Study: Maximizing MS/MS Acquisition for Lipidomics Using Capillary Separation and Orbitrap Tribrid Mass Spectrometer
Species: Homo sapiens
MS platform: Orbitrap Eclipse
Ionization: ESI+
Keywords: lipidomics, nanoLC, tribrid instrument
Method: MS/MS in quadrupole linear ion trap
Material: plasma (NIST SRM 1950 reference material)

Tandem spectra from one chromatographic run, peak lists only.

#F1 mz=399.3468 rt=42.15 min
56.9671:66 83.0681:16 88.0890:100 97.0070:19 101.1111:24 111.1021:47 129.0841:40 151.1690:34 199.0300:34 221.1420:40 239.0921:32 249.0921:82 267.0321:57 277.2400:100 295.2940:40 347.0830:16 356.8690:75 372.7440:98

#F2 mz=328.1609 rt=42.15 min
56.9360:10 73.0690:9 81.0650:6 90.0810:6 91.0120:12 98.9310:20 119.0171:7 145.1770:7 154.0271:7 172.8970:6 187.1761:7 188.0750:5 202.1700:6 216.1151:9 221.1110:84 224.9490:41 227.0380:12 239.0621:100

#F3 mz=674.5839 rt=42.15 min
184.0491:4 303.2601:8 304.2010:18 305.2440:11 354.7530:9 382.8120:15 383.2800:4 397.9030:6 424.7621:14 439.7050:6 466.9301:13 481.8720:5 508.9820:14 511.2631:4 523.7760:8 550.7980:7 551.1270:11 674.5820:100

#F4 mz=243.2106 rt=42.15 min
66.9970:14 81.0321:36 93.0300:21 95.1121:64 105.0510:35 107.1100:30 109.1281:51 119.0881:21 121.1120:34 131.0851:13 133.1400:58 135.0880:74 147.0511:100 149.0181:26 159.0350:23 161.0580:72 173.0681:25 187.1160:45

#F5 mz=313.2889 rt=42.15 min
56.9821:4 90.9990:100 95.1001:3 99.0510:2 109.0871:3 119.0920:2 121.1130:2 133.1120:2 135.1260:2 145.0250:2 147.0840:3 149.0320:52 159.0430:3 161.0710:2 173.1810:3 187.1340:3 201.1671:3 225.0650:4

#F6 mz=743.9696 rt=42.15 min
184.1480:31 356.9670:13 358.9630:24 384.7930:23 399.7070:24 412.7270:43 427.1161:14 427.8020:32 454.8690:56 469.8550:32 496.9050:30 511.8020:53 525.9980:19 538.8980:91 561.6810:14 620.7980:100 621.4070:15 701.9841:14

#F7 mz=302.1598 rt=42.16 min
54.9411:15 57.0391:12 66.9931:8 81.1040:5 93.0301:7 95.0480:12 99.0270:100 104.9480:9 107.0361:9 121.1130:8 122.9581:11 133.0420:6 141.1550:6 176.1610:6 200.0851:5 202.1221:8 213.0010:12 283.9211:8

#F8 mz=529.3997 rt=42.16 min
59.8970:2 86.0550:4 102.0940:16 103.1360:4 104.1161:68 184.0901:100 185.0441:1 258.1140:2 284.9330:2 511.4390:16

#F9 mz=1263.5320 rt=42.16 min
94.9891:92 109.1401:33 135.0750:33 146.9911:49 161.2101:61 354.9190:48 369.3030:100 382.8081:36 476.9070:33 575.0391:43 593.1940:38 597.0220:60 599.2790:38 614.9810:33 639.1040:37 657.0250:32 697.0260:55 699.0660:46

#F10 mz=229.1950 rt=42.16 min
80.9780:45 82.0780:50 95.1140:82 96.1180:56 106.0280:53 113.9940:39 121.0170:41 132.9021:43 134.0491:88 145.1670:41 145.8830:70 146.9671:40 147.9780:70 160.0721:52 174.1730:100 184.0301:68 188.0570:65 202.1590:67

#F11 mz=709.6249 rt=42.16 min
80.9281:6 97.0540:5 134.9980:16 157.0230:5 161.1600:12 184.0520:6 186.1890:5 229.0050:5 243.2450:11 273.1691:11 369.2340:100 413.4550:5 451.6560:5 529.4140:6 572.9930:5 611.5240:6 638.3580:6 649.6901:9

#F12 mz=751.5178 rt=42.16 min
81.0730:7 85.0720:16 95.0861:4 102.1200:100 103.1371:21 109.0980:5 121.0661:7 123.0710:4 135.0590:11 147.0221:11 161.0980:11 175.1051:12 184.0800:19 189.0030:4 233.1530:4 257.0970:7 337.0800:10 369.3940:44
